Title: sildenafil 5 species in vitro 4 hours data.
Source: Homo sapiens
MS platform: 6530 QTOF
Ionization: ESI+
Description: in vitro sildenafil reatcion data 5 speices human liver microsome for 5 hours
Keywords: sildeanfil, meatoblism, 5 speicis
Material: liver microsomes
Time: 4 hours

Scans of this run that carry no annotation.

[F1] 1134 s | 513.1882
#1 335.1434 100
#2 334.1392 76
#3 319.1161 55
#4 392.1515 29
#5 100.0479 24
#6 417.2053 13
#7 333.1314 11
#8 498.1465 11
#9 300.9131 10
#10 251.0894 10

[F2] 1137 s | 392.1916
#1 331.3039 100
#2 100.0475 68
#3 119.0442 39
#4 124.0268 33
#5 262.1169 28
#6 155.9865 25
#7 123.0816 24
#8 202.9077 24
#9 274.8408 20
#10 156.8833 16

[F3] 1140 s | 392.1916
#1 100.0476 100
#2 135.9817 24
#3 109.0604 20
#4 183.1139 19
#5 276.8346 18
#6 234.8558 15
#7 159.0701 14
#8 130.9826 11
#9 309.1931 8
#10 203.0692 8

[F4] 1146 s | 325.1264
#1 150.9199 100
#2 188.9054 87
#3 128.8696 48
#4 121.0287 48
#5 130.9970 42
#6 158.9805 30
#7 136.9866 26
#8 152.9020 25
#9 183.1286 24
#10 261.8880 18

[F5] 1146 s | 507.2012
#1 312.1516 100
#2 377.1275 88
#3 313.1560 81
#4 331.0835 40
#5 284.1339 31
#6 311.1464 29
#7 255.1127 24
#8 257.0869 21
#9 379.1242 21
#10 256.0859 21

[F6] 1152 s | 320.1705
#1 100.0472 100
#2 220.9150 46
#3 107.0708 34
#4 118.9212 24
#5 101.0471 18
#6 181.0079 18
#7 101.0830 14
#8 173.0921 12
#9 185.0378 10
#10 222.9762 10

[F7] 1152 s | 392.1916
#1 100.0481 100
#2 110.0637 24
#3 232.9074 22
#4 101.0434 20
#5 358.9658 14
#6 214.8812 12
#7 118.9233 12
#8 276.9679 11
#9 156.8718 11
#10 232.9510 9

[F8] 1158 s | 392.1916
#1 100.0472 100
#2 125.0258 61
#3 156.8817 38
#4 208.9655 36
#5 177.0290 32
#6 231.0823 27
#7 136.0574 26
#8 124.0776 14
#9 189.0865 11
#10 124.1004 11

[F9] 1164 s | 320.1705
#1 100.0473 100
#2 101.0458 23
#3 130.8581 20
#4 160.9084 19
#5 166.1607 18
#6 220.9186 14
#7 171.0704 14
#8 202.9026 12
#9 200.0468 9
#10 172.9302 9

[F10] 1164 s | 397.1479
#1 136.0672 100
#2 157.1048 58
#3 162.9057 55
#4 153.0013 44
#5 183.0046 37
#6 276.8411 23
#7 213.9851 19
#8 169.9799 14
#9 107.0856 13
#10 252.8169 11

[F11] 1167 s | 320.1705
#1 100.0470 100
#2 243.0880 59
#3 188.9175 50
#4 125.0592 40
#5 202.9095 37
#6 118.9150 28
#7 190.8722 22
#8 116.9705 22
#9 122.9354 21
#10 184.8937 19

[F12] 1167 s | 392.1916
#1 100.0470 100
#2 132.0760 42
#3 136.0575 42
#4 127.0860 42
#5 216.8955 30
#6 126.9455 27
#7 214.8667 25
#8 149.0518 22
#9 292.8413 16
#10 361.1102 16

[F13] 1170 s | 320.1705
#1 100.0465 100
#2 202.9068 69
#3 118.9209 19
#4 255.1262 18
#5 112.0492 18
#6 152.9054 12
#7 198.8835 10
#8 113.0174 9
#9 198.9361 9
#10 146.0527 7

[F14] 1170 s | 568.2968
#1 100.0463 100
#2 161.0939 22
#3 101.0428 20
#4 199.1348 16
#5 426.7440 10
#6 513.2272 10
#7 404.7152 9
#8 229.1004 7
#9 113.0607 7
#10 134.0717 7

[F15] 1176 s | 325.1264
#1 128.8673 100
#2 109.0663 46
#3 136.9689 41
#4 123.0396 32
#5 120.9490 27
#6 202.9029 23
#7 162.9271 17
#8 111.0853 15
#9 185.8253 14
#10 176.8871 14

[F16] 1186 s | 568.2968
#1 182.0899 100
#2 116.0660 89
#3 125.0498 67
#4 218.0853 65
#5 101.0511 61
#6 139.0330 54
#7 215.2571 38
#8 177.1079 36
#9 147.9405 25
#10 292.0869 19

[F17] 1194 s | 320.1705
#1 100.0444 100
#2 149.0570 38
#3 184.8939 25
#4 177.0162 25
#5 220.9144 16
#6 105.0748 8
#7 293.7995 7
#8 158.9792 7
#9 105.8973 7
#10 202.8942 5

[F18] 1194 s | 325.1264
#1 133.0597 100
#2 160.8906 44
#3 141.9162 31
#4 231.8982 25
#5 169.0633 23
#6 108.0790 16
#7 202.9153 12
#8 180.8672 12
#9 142.9871 12
#10 107.9757 11

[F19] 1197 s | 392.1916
#1 191.0541 100
#2 100.0453 88
#3 287.1574 77
#4 205.0777 54
#5 328.9774 51
#6 330.7402 47
#7 136.0584 46
#8 141.0375 41
#9 151.0524 37
#10 105.0671 37

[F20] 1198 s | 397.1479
#1 238.8492 100
#2 189.9811 28
#3 208.9076 17
#4 157.0974 12
#5 238.9451 11
#6 318.2149 10
#7 280.8893 10
#8 239.0336 10
#9 131.0865 8
#10 262.8921 8

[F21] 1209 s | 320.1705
#1 129.0704 100
#2 100.0509 51
#3 144.9122 46
#4 107.0839 40
#5 111.9590 37
#6 106.9939 36
#7 189.0896 22
#8 135.1163 21
#9 198.9181 19
#10 186.9044 15

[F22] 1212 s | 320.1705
#1 100.0497 100
#2 140.9454 52
#3 220.9185 37
#4 202.9084 37
#5 128.8690 34
#6 120.9890 31
#7 140.0685 28
#8 109.1022 26
#9 106.9922 25
#10 269.7381 20

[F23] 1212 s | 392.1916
#1 100.0464 100
#2 216.8928 47
#3 256.1036 39
#4 169.0381 23
#5 136.0668 22
#6 299.1146 19
#7 102.0559 18
#8 239.7957 15
#9 267.0808 13
#10 186.9154 11

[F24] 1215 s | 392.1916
#1 100.0468 100
#2 255.1151 58
#3 118.0361 29
#4 234.8369 28
#5 254.0676 27
#6 282.1020 20
#7 214.8489 19
#8 138.0505 15
#9 197.9367 13
#10 276.8258 13

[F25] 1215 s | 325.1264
#1 111.1159 100
#2 160.9127 46
#3 232.8783 42
#4 107.0595 33
#5 169.0444 29
#6 129.9662 25
#7 180.1255 22
#8 202.9053 19
#9 164.9172 12
#10 195.0728 11

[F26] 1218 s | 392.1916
#1 100.0444 100
#2 284.1282 86
#3 147.0488 55
#4 300.1044 54
#5 122.0481 50
#6 166.0985 44
#7 138.0937 38
#8 129.0691 38
#9 299.1091 36
#10 241.0816 28

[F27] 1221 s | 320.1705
#1 100.0490 100
#2 220.9107 43
#3 115.0564 26
#4 185.0608 22
#5 276.8595 21
#6 276.8277 21
#7 140.9515 20
#8 125.0679 19
#9 178.9581 14
#10 220.9720 13

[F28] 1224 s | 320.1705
#1 202.9050 100
#2 100.0450 96
#3 201.9383 43
#4 101.0457 30
#5 182.9983 25
#6 216.8733 18
#7 218.0713 18
#8 135.0804 17
#9 121.0264 17
#10 198.9202 17

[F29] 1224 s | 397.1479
#1 192.9748 100
#2 166.0675 68
#3 136.0424 64
#4 193.9436 38
#5 214.8556 24
#6 140.0658 22
#7 160.0087 21
#8 263.8560 19
#9 162.0629 16
#10 342.8581 14

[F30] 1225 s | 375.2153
#1 161.0952 100
#2 233.1036 66
#3 185.0922 62
#4 173.0904 46
#5 135.0783 44
#6 123.0444 36
#7 109.0964 35
#8 288.7859 30
#9 171.0784 30
#10 187.1115 30
